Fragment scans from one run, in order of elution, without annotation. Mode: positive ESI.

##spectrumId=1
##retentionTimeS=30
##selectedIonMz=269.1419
m/e       Height
===================
95.0865   3.3
121.0651  3.9
123.0810  3.8
194.9843  8.4
195.1021  3.5
204.9680  13.8
220.9851  6.5
221.9832  6.6
222.9444  3.4
222.9787  77.8
230.9688  29.9
233.1173  3.1
240.9528  32.3
245.9960  4.1
248.9793  24.6
258.9635  100.0

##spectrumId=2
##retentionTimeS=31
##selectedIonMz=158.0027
m/e       Height
===================
78.9977   18.5
97.0081   51.9
102.0223  5.9
106.9923  84.4
125.0027  100.0
130.0167  10.7
134.9975  4.4
158.0027  3.6

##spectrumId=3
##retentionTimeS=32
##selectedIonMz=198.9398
m/e       Height
===================
84.9602   100.0
100.0248  7.8
102.9706  25.0
105.0036  3.8
110.0089  4.4
120.9810  14.4
128.0194  34.0
129.0203  4.0
130.0168  5.5
132.9659  4.0
146.0297  3.6
150.9765  3.6
160.9607  3.6
180.9819  3.7
181.9656  12.2
186.9843  7.3
188.9556  6.0
190.9711  3.6

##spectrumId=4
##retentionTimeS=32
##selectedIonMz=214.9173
m/e       Height
===================
84.9603   73.2
100.0249  8.2
102.9708  18.8
105.0037  11.0
120.9810  10.3
128.0194  42.9
129.0211  7.6
130.0170  8.0
132.9028  59.3
158.9278  27.6
163.9941  10.6
169.0344  10.7
171.9877  24.8
173.9780  14.7
174.9898  7.5
176.9384  50.5
180.9494  8.3
180.9933  7.3
183.9945  34.4
186.9229  7.0
186.9846  6.3
187.0458  6.5
189.9542  26.6
190.9884  10.6
191.9898  100.0
194.9488  14.0
198.9597  6.6
204.9330  29.0

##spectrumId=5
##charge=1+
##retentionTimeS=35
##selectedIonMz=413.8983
m/e       Height
===================
80.9485   100.0
82.9454   65.7
165.9215  6.4

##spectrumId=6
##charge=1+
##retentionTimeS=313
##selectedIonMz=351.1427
m/e       Height
===================
81.0705   7.8
86.0970   15.2
95.0495   11.0
107.0860  8.0
109.0655  12.0
109.1016  7.9
119.0861  10.0
133.1014  7.9
147.0807  6.9
157.1010  9.9
159.1171  7.4
161.0967  7.2
163.0752  7.0
165.1275  10.5
171.1174  10.7
199.1116  8.1
227.1070  6.9
241.1222  8.9
245.1158  9.0
259.1332  12.0
269.1179  8.7
287.1280  13.5
305.1383  16.8
315.1231  11.9
315.1588  8.1
333.1332  21.3
333.1705  10.5
351.1417  100.0

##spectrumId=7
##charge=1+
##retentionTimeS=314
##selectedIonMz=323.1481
m/e       Height
===================
86.0969   6.3
109.0651  5.5
119.0860  4.6
123.0806  5.2
135.0807  4.7
145.1016  4.9
159.1173  4.3
161.0961  5.6
171.1162  6.4
173.0964  4.2
175.1118  4.1
189.0913  4.4
199.1120  4.5
203.1070  4.7
213.1278  5.6
217.1230  4.3
220.1277  6.0
231.1017  4.7
231.1367  6.4
245.1280  6.2
259.1320  8.5
263.1284  5.2
277.1427  6.9
287.1283  8.9
305.1023  5.1
305.1394  11.7
305.1756  7.4
323.1472  100.0

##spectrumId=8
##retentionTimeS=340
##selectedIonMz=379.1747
m/e       Height
===================
81.0704   11.2
83.0498   12.6
86.0970   14.6
109.0653  10.6
133.1015  7.7
135.0803  18.8
149.0961  9.7
161.0963  7.8
163.0754  8.6
165.0548  15.1
173.0960  8.5
177.0914  8.0
189.0917  8.9
215.1070  10.6
241.1224  8.4
255.1378  10.2
269.1536  11.4
283.1333  10.0
287.1645  9.4
297.1489  17.3
301.1447  10.3
315.1595  21.9
325.1420  11.1
333.1707  9.7
343.1549  26.6
361.1260  11.9
361.1649  22.4
379.1731  100.0

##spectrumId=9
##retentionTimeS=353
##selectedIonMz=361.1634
m/e       Height
===================
81.0705   4.2
83.0497   6.1
86.0970   4.3
93.0701   3.6
95.0859   3.6
107.0859  4.1
109.0652  3.9
119.0861  3.9
123.0809  3.9
137.0600  3.6
147.0805  3.8
149.0959  3.7
157.1011  4.9
165.0909  3.5
171.1175  4.2
185.0966  3.7
203.1068  3.6
209.0936  4.7
209.1333  4.5
297.1482  7.4
299.1631  3.6
315.1584  5.8
317.1733  7.0
325.1445  5.2
325.1748  4.7
343.1541  11.0
343.1916  4.5
361.1616  100.0

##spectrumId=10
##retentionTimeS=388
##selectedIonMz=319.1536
m/e       Height
===================
79.0548   7.3
81.0704   8.6
91.0548   7.7
93.0703   9.0
105.0703  7.9
107.0859  7.8
109.0651  7.6
119.0857  10.6
121.1013  8.0
131.0857  7.9
133.1014  7.3
151.0754  9.8
161.0960  7.9
171.1173  8.4
191.1066  7.5
199.1120  7.9
217.0859  9.3
231.1377  7.3
241.1226  8.3
255.1377  9.1
259.1325  16.6
273.1487  15.1
277.1434  14.6
283.1324  8.8
301.1435  23.9
301.1801  7.2
304.0474  22.3
319.1521  100.0

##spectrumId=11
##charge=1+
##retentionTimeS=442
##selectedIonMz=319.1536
m/e       Height
===================
81.0704   11.1
93.0702   13.2
95.0496   12.3
105.0704  14.5
107.0860  13.8
109.0653  14.0
119.0859  13.7
131.0855  12.4
133.1014  10.0
135.0807  10.3
143.0857  10.3
145.1014  15.2
147.0804  12.3
147.1171  10.3
149.0962  10.1
171.1164  11.8
175.1115  10.9
177.0909  12.8
199.1109  11.9
241.1223  12.7
255.1378  13.5
259.1332  19.4
273.1491  14.1
277.1432  21.7
283.1334  10.0
301.1433  29.2
301.1800  20.1
319.1523  100.0

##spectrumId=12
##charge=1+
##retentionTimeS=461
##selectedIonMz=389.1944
m/e       Height
===================
79.0549   8.0
81.0706   6.2
91.0548   7.9
93.0705   8.1
95.0498   6.9
95.0861   7.2
97.0654   5.3
105.0703  9.4
107.0860  6.9
109.0651  9.3
117.0699  5.4
119.0861  6.5
121.0653  6.0
121.1015  5.2
123.0810  5.3
129.0704  5.6
131.0859  8.3
135.0809  6.0
143.0860  5.3
145.1016  6.5
147.0808  9.6
163.0761  5.5
185.0964  6.2
229.1227  5.8
325.1801  7.0
353.1738  5.7
371.1850  14.7
389.1935  100.0

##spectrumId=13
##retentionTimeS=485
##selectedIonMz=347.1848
m/e       Height
===================
105.0705  15.4
109.0654  14.7
119.0859  16.4
121.0653  14.1
121.1015  14.5
133.1011  14.6
135.0807  20.9
145.1013  16.2
147.0569  30.2
151.0753  15.0
157.1012  32.0
159.0797  14.1
163.1118  20.1
173.1322  14.0
176.0739  23.2
177.0776  18.2
194.0848  13.9
203.1067  16.4
245.0804  30.4
265.1590  14.9
269.1538  15.8
283.1689  24.7
287.1252  22.7
299.2041  17.0
301.1775  23.3
311.1636  28.9
329.1724  41.6
347.1809  100.0

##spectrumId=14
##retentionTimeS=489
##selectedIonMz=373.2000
m/e       Height
===================
79.0549   7.6
81.0704   9.1
91.0547   7.5
93.0704   12.4
95.0496   7.3
105.0701  8.5
107.0859  7.6
109.0653  9.7
113.0600  7.2
117.0701  8.2
119.0856  8.7
121.1013  5.7
123.0806  6.1
129.0698  6.2
131.0858  6.0
133.0648  6.2
133.1013  6.6
135.0805  6.4
143.0857  6.2
145.1012  7.5
147.0808  6.1
159.1168  6.3
161.0961  6.3
187.1119  5.6
189.0910  5.5
255.9519  10.1
355.1902  15.6
373.1992  100.0

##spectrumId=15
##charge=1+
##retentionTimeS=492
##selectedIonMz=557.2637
m/e       Height
===================
81.0705   55.1
91.0548   42.1
93.0704   45.0
95.0859   63.9
105.0702  49.5
107.0857  51.6
109.1015  54.0
119.0858  100.0
131.0856  50.8
133.1013  50.4
143.0857  50.5
145.1011  58.3
147.0806  81.7
161.0965  53.5
183.1020  39.1
189.0906  49.2
189.1637  44.1
195.0634  39.4
201.0675  63.7
207.1013  43.1
207.1744  67.5
243.0793  46.1
243.1219  49.8
279.0997  68.7
281.0990  58.4
395.2566  45.9
413.2682  65.3
431.2794  63.0

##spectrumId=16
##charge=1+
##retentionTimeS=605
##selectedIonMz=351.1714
m/e       Height
===================
79.0548   77.0
81.0705   96.4
91.0547   73.9
93.0705   67.7
95.0861   59.8
105.0703  90.1
107.0860  69.5
109.0651  63.4
109.1014  72.8
117.0702  58.6
119.0859  89.2
121.1015  53.9
129.0700  49.0
131.0856  76.1
133.1013  56.3
143.0856  70.8
145.1013  70.3
147.0807  63.5
149.0961  100.0
155.0855  47.5
157.1012  47.4
161.0959  53.5
169.1011  50.2
171.1170  57.7
195.1166  48.2
213.1274  64.1
297.1847  94.9
333.1629  59.4

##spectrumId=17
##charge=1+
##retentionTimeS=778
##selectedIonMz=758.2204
m/e       Height
===================
91.0579   34.4
149.0448  20.5
167.0554  34.4
221.0843  9.8
225.0429  18.6
227.0221  4.6
239.0947  24.1
281.0509  12.1
283.0306  7.0
285.0101  10.1
299.0615  100.0
341.0183  3.4
342.9969  3.8
344.9760  15.6
355.0697  14.0
359.0284  36.9
415.0367  13.9
429.0897  10.9
503.1115  6.0

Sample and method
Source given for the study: environmental samples
Acquired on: Q Exactive
Material: seawater dissolved organic matter
Extract: PPL solid-phase extraction
Method: positive mode
Data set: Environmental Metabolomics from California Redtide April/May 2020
